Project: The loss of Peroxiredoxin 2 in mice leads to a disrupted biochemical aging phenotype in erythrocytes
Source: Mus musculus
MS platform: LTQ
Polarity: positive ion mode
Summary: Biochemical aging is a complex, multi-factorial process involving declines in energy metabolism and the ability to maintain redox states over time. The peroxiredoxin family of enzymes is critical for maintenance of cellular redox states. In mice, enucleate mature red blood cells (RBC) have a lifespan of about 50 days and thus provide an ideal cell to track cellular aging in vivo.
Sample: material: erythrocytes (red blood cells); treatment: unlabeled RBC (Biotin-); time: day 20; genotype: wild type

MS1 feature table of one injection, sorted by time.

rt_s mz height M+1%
328 777.6 3.0e4 -
328 576.2 2.2e4 -
329 375.4 8.0e4 -
329 369.5 5.5e4 -
329 629.2 4.7e4 66
329 866.9 3.7e4 -
329 853.6 3.0e4 -
329 755.5 2.9e4 -
329 716.6 2.5e4 -
329 852.4 2.3e4 -
329 690.5 2.0e4 -
329 163.3 1.6e4 -
329 511.7 6.9e4 -
329 204.3 6.7e4 -
329 850.6 6.0e4 -
329 407.4 6.0e4 -
329 788.2 3.2e4 -
329 859.2 2.9e4 -
329 736.5 2.7e4 -
329 735.4 2.3e4 -
329 618.4 2.3e4 -
329 628.0 2.3e4 -
329 574.4 2.1e4 -
329 624.5 2.1e4 -
329 236.3 1.9e4 -
329 647.3 1.8e4 -
329 513.7 1.6e4 -
329 351.3 1.4e4 -
329 740.0 5.2e4 -
329 364.2 4.0e4 -
329 483.2 3.3e4 -
329 778.6 3.2e4 -
329 764.0 2.9e4 -
329 513.3 2.5e4 -
329 880.1 2.3e4 -
329 567.6 2.3e4 -
329 216.2 1.8e4 -
330 500.3 8.8e4 -
330 505.3 5.1e4 -
330 321.2 4.9e4 -
330 164.2 3.8e4 -
330 692.4 3.7e4 42
330 865.5 3.6e4 57
330 868.5 3.4e4 -
330 568.6 3.3e4 -
330 286.3 2.7e4 -
330 296.2 2.1e4 -
330 604.0 2.0e4 -
330 651.5 1.8e4 -
330 666.4 1.5e4 -
330 450.2 8.3e4 39
330 320.1 5.6e4 -
330 303.2 4.7e4 -
330 607.5 3.6e4 -
330 609.6 3.2e4 -
330 864.3 2.4e4 -
330 737.6 1.8e4 -
330 800.4 1.6e4 -
331 560.4 5.2e4 -
331 843.8 5.0e4 -
331 604.5 3.9e4 -
331 311.3 3.8e4 -
331 561.4 3.5e4 -
331 517.4 3.3e4 -
331 648.3 3.2e4 -
331 478.9 2.9e4 -
331 534.2 2.0e4 -
331 253.2 1.4e4 -
331 361.4 8.6e4 -
331 516.3 5.0e4 -
331 610.4 3.7e4 -
331 672.6 2.9e4 -
331 667.4 2.0e4 -
331 606.7 1.7e4 -
331 148.2 1.4e4 -
331 250.3 1.3e4 -
331 476.4 4.7e4 -
331 688.3 2.7e4 -
331 225.2 1.9e4 -
332 682.8 2.6e4 -
332 789.4 1.7e4 -
332 260.2 1.3e4 -
332 833.6 8.0e4 -
332 856.7 5.7e4 45
332 600.4 3.2e4 -
332 729.9 2.6e4 -
332 227.1 2.3e4 -
332 406.4 2.2e4 -
332 694.4 2.2e4 -
332 581.5 2.1e4 -
332 887.3 1.8e4 -
332 914.7 1.7e4 -
332 527.0 1.5e4 -
332 333.2 6.7e4 -
332 846.6 6.2e4 -
332 594.3 5.9e4 -
332 878.6 5.6e4 -
332 859.7 5.4e4 -
332 850.5 4.8e4 -
332 623.4 3.2e4 59
332 287.3 3.2e4 -
332 244.2 3.0e4 -
332 488.5 2.5e4 -
332 437.2 2.5e4 -
332 780.5 2.4e4 -
332 220.1 1.5e4 -
333 902.3 7.8e4 42
333 512.4 7.6e4 35
333 790.4 7.0e4 57
333 378.4 6.4e4 -
333 337.3 6.2e4 -
333 742.6 5.7e4 40
333 844.7 5.7e4 79
333 821.7 5.0e4 76
333 808.8 4.9e4 -
333 389.4 4.7e4 -
333 858.8 4.6e4 -
333 679.1 4.2e4 -
333 642.6 3.9e4 -
333 767.6 3.8e4 -
333 819.8 3.8e4 -
333 586.3 3.8e4 -
333 641.7 3.7e4 -
333 744.6 3.7e4 -
333 842.8 3.6e4 -
333 876.4 2.9e4 -
333 621.6 2.8e4 -
333 848.5 2.8e4 -
333 772.5 2.7e4 -
333 277.3 2.6e4 -
333 452.8 2.6e4 -
333 710.4 2.5e4 -
333 617.5 2.4e4 -
333 779.2 2.4e4 -
333 861.8 2.2e4 -
333 626.2 2.2e4 -
333 573.4 2.1e4 -
333 785.9 1.6e4 -
333 800.9 1.6e4 -
333 218.2 1.6e4 -
333 690.1 1.5e4 -
333 310.3 1.3e4 -
333 203.1 6.0e4 -
333 473.3 5.2e4 -
333 278.3 5.0e4 -
333 792.5 4.5e4 74
333 612.3 3.7e4 -
333 764.5 3.5e4 -
333 372.3 3.4e4 -
333 683.5 3.3e4 -
333 564.2 2.8e4 -
333 605.8 2.6e4 -
333 750.6 2.5e4 -
333 348.2 2.2e4 -
333 874.8 2.0e4 -
334 341.3 8.5e4 -
334 424.2 7.2e4 -
334 468.4 6.1e4 -
334 747.6 5.9e4 -
334 804.5 5.9e4 -
334 810.1 5.9e4 -
334 380.3 5.5e4 -
334 315.2 4.2e4 -
334 721.6 4.2e4 -
334 342.3 3.7e4 -
334 823.6 3.6e4 -
334 393.3 3.5e4 -
334 479.4 3.4e4 -
334 350.3 3.4e4 -
334 869.7 3.2e4 -
334 490.3 3.0e4 -
334 616.4 2.5e4 -
334 237.3 2.3e4 -
334 749.7 2.3e4 -
334 788.4 2.1e4 -
334 291.4 2.0e4 -
334 855.4 1.9e4 -
334 265.3 1.8e4 -
334 275.3 1.8e4 -
334 537.4 1.8e4 -
334 625.2 1.6e4 -
334 825.3 7.9e4 -
334 824.5 7.7e4 53
334 328.2 6.5e4 -
334 486.2 6.0e4 -
334 839.9 5.0e4 -
334 578.2 4.7e4 -
334 491.5 4.1e4 -
334 904.4 3.7e4 -
334 852.4 3.7e4 -
334 842.0 3.5e4 -
334 580.3 2.9e4 -
334 851.4 2.8e4 -
334 802.9 2.8e4 -
334 656.8 2.7e4 -
334 620.6 2.3e4 -
334 877.4 2.3e4 -
334 892.3 1.9e4 -
334 534.5 1.6e4 -
334 698.6 1.5e4 -
334 558.3 6.3e4 -
334 864.6 5.2e4 -
334 506.2 3.9e4 -
334 312.5 3.7e4 -
334 801.7 3.3e4 -
334 483.4 3.2e4 -
334 436.0 2.9e4 -
334 284.4 2.7e4 -
334 509.2 2.5e4 -
334 525.5 2.5e4 -
334 253.2 2.2e4 -
334 759.8 2.2e4 -
334 296.3 1.9e4 -
334 907.8 1.9e4 -
334 231.3 1.7e4 -
334 163.1 1.7e4 -
335 679.6 6.6e4 -
335 694.0 5.1e4 -
335 508.1 4.5e4 -
335 485.0 3.8e4 -
335 351.3 3.7e4 -
335 781.9 3.5e4 -
335 802.5 3.2e4 -
335 529.6 3.2e4 -
335 524.3 2.7e4 -
335 607.4 2.4e4 -
335 131.2 2.3e4 -
335 536.3 1.9e4 -
335 228.2 1.8e4 -
335 758.8 1.3e4 -
335 840.9 4.9e4 -
335 613.3 3.1e4 -
335 844.2 2.7e4 -
335 421.3 2.4e4 -
335 272.3 2.1e4 -
335 745.7 2.1e4 -
335 740.5 1.8e4 -
335 884.4 1.6e4 -
335 634.0 1.4e4 -
336 697.1 6.3e4 -
336 695.1 3.8e4 -
336 423.2 2.9e4 -
336 862.5 2.3e4 -
336 188.2 2.2e4 -
336 438.2 2.1e4 -
336 904.0 1.9e4 -
336 727.3 1.6e4 -
336 141.2 1.2e4 -
336 650.3 8.7e4 47
336 556.3 5.5e4 -
336 622.3 4.7e4 -
336 696.3 3.1e4 -
336 686.0 2.9e4 -
336 315.4 2.5e4 -
336 688.1 2.3e4 -
336 495.3 2.2e4 -
336 700.1 2.1e4 -
336 261.3 2.0e4 -
336 242.3 1.9e4 -
336 610.0 1.8e4 -
336 247.2 1.7e4 -
336 517.4 1.5e4 -
336 143.1 1.4e4 -
336 727.7 3.2e4 -
336 685.0 2.7e4 -
336 681.4 2.3e4 -
336 677.4 2.2e4 -
336 316.4 2.0e4 -
336 793.1 2.0e4 -
336 494.3 2.0e4 -
336 216.1 1.5e4 -
336 730.5 1.4e4 -
337 728.5 7.3e4 -
337 771.5 2.5e4 -
337 658.4 2.1e4 -
337 731.5 1.3e4 -
337 518.4 1.2e4 -
337 235.3 1.2e4 -
337 236.2 1.1e4 -
337 177.0 3.8e4 -
337 406.4 2.5e4 -
337 880.7 1.9e4 -
337 761.6 1.7e4 -
337 132.3 1.2e4 -
338 404.2 7.9e4 -
338 519.4 2.2e4 -
338 715.7 1.9e4 -
338 252.2 1.4e4 -
338 896.2 8.3e4 -
338 497.3 4.1e4 -
338 512.1 3.4e4 -
338 570.3 3.2e4 -
338 281.2 2.6e4 -
338 714.7 2.3e4 -
338 913.1 2.2e4 -
338 138.2 1.6e4 -
338 920.6 1.5e4 -
338 780.7 1.5e4 -
338 549.5 1.5e4 -
338 192.1 1.4e4 -
338 894.7 8.7e4 -
338 477.5 6.7e4 -
338 526.3 5.5e4 -
338 853.8 2.6e4 -
338 568.0 2.5e4 -
338 540.6 2.3e4 -
338 901.9 2.3e4 -
338 863.8 2.3e4 -
338 179.2 2.0e4 -
338 803.0 1.5e4 -
338 575.5 1.4e4 -
339 443.5 5.5e4 -
339 484.2 4.6e4 -
339 850.1 3.8e4 52
339 532.3 2.7e4 -
339 910.5 2.6e4 -
339 276.2 2.3e4 -
339 430.3 2.0e4 -
339 163.2 1.5e4 -
339 256.3 3.6e4 -
339 487.4 2.4e4 -
339 904.4 2.3e4 -
339 507.4 2.0e4 -
339 221.1 1.5e4 -
339 598.4 1.4e4 -
339 350.3 3.8e4 -
339 168.1 3.6e4 -
339 424.2 2.1e4 -
340 725.0 5.1e4 -
340 743.8 3.8e4 64
340 737.4 2.9e4 -
340 800.5 2.6e4 -
340 865.9 2.5e4 -
340 775.3 2.3e4 -
340 155.1 2.2e4 -
340 485.3 1.8e4 -
340 877.5 1.8e4 -
340 542.4 1.7e4 -
340 253.2 1.2e4 -
340 167.0 7.4e4 -
340 201.0 7.3e4 -
340 361.3 4.3e4 -
340 335.4 4.1e4 -
340 757.9 4.0e4 -
340 363.2 3.7e4 -
340 251.2 3.3e4 -
340 510.3 2.7e4 -
340 740.3 2.6e4 -
340 738.2 2.5e4 67
340 148.2 1.9e4 -
340 333.3 1.8e4 -
340 903.8 1.7e4 -
340 364.2 1.6e4 -
340 720.2 1.5e4 -
341 450.0 4.4e4 41
341 398.2 4.2e4 -
341 492.3 3.9e4 -
341 716.1 3.8e4 -
341 490.1 2.9e4 -
341 312.3 2.8e4 -
341 187.1 2.8e4 -
341 376.3 2.7e4 -
341 224.1 2.6e4 -
341 287.2 2.3e4 -
341 466.5 1.9e4 -
341 314.3 1.8e4 -
341 309.3 1.7e4 -
341 569.3 1.4e4 -
341 248.2 1.4e4 -
341 435.6 6.2e4 -
341 282.3 6.0e4 -
341 805.1 5.4e4 -
341 478.1 5.1e4 42
341 827.3 4.3e4 -
341 357.2 3.3e4 -
341 558.3 3.0e4 -
341 422.1 2.8e4 -
341 871.7 2.6e4 -
341 257.2 2.5e4 -
341 803.6 2.4e4 -
341 520.0 2.3e4 -
341 915.2 2.1e4 -
341 648.6 2.1e4 -
341 610.1 1.9e4 -
341 641.5 1.8e4 -
341 286.2 1.8e4 -
341 530.3 1.8e4 -
341 262.2 1.6e4 -
341 881.3 1.5e4 -
341 924.8 1.3e4 -
342 356.2 7.7e4 -
342 772.6 6.8e4 45
342 846.6 4.2e4 73
342 434.7 4.0e4 -
342 771.5 3.9e4 -
342 304.3 3.5e4 -
342 481.6 3.0e4 -
342 878.0 2.6e4 72
342 849.6 2.4e4 -
342 358.2 2.2e4 -
